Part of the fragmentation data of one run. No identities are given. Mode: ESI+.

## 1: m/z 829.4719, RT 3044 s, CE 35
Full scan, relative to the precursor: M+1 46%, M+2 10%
319.259   2
371.430   1
375.350   1
505.362   1
507.256   3
508.279   1
533.199   63
534.344   14
537.263   100
538.334   22
583.274   4
667.373   3
668.533   1
703.511   1
710.212   1
797.923   1
799.312   4
800.574   1
811.927   2

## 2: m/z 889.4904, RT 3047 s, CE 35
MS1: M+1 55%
347.350   1
375.168   2
403.360   1
505.300   21
506.360   4
507.505   1
533.359   6
534.419   2
535.432   2
537.296   58
538.281   17
565.226   100
566.289   28
567.371   4
593.299   26
594.265   7
595.268   1
690.243   1
709.392   1
727.297   2
728.400   2
829.425   25
830.432   14
831.383   3
869.440   3
870.623   2
872.682   1

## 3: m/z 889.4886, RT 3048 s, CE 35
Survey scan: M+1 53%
347.201   1
375.111   2
505.180   16
506.287   5
533.288   8
534.357   3
535.439   2
537.283   66
538.288   18
539.146   1
565.248   100
566.288   23
567.291   2
593.265   24
594.394   8
595.367   1
727.574   4
728.439   1
829.447   25
830.491   9
831.428   2
838.077   1
869.500   2
870.471   2

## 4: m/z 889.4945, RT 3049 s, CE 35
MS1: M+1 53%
375.341   2
505.244   21
506.246   4
533.242   8
534.261   4
535.392   2
537.302   67
538.272   20
539.348   1
565.255   100
566.251   27
567.395   3
593.261   29
594.300   8
595.297   2
709.518   2
727.571   3
728.561   2
828.954   2
829.562   31
830.465   12
831.412   2
838.311   3
846.722   1
858.511   2
859.460   2
869.603   2
871.761   1

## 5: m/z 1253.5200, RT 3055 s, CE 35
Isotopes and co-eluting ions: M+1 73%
397.393   1
448.293   3
609.298   100
810.357   1
811.211   2
829.815   2
830.579   1
871.883   5
873.794   16
874.957   6
875.904   16
876.940   4
877.912   4
982.627   2
983.573   1
996.564   5
997.556   2
998.777   1
1204.505   1
1214.707   2
1215.823   2
1216.647   1
1228.876   1
1233.602   1
1234.810   9
1235.775   6
1236.784   2

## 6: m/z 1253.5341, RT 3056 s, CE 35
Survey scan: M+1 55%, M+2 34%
397.338   2
448.262   4
609.221   100
744.426   1
829.836   3
871.974   3
872.907   2
873.927   12
874.925   3
875.901   9
876.949   4
877.939   2
982.588   2
983.701   2
995.616   1
996.631   7
997.641   3
1015.332   1
1205.573   1
1215.133   2
1216.101   1
1217.988   1
1234.723   13
1235.882   5
1237.024   2

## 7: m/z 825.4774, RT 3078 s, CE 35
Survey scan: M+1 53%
315.256   2
533.227   100
534.206   24
663.327   1

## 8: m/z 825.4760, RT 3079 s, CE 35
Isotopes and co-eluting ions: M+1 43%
533.209   100
534.244   20
663.429   2

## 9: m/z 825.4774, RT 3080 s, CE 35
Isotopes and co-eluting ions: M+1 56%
315.216   1
533.208   100
534.216   25
663.288   1

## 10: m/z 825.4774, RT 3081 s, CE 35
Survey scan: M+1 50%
315.184   2
371.294   1
533.254   100
534.231   22
663.404   1

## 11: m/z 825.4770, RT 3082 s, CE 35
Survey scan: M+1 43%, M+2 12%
533.222   100
534.240   22
663.349   1

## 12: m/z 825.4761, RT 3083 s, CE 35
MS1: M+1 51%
315.155   1
533.230   100
534.289   26
663.318   2

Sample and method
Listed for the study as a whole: Arabidopsis thaliana, blank sample
Acquired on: LTQ-FT (Thermo Fisher Scientific)
Sample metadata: genotype: wild-type; organism: Arabidopsis thaliana; ecotype: Col-0
Dataset: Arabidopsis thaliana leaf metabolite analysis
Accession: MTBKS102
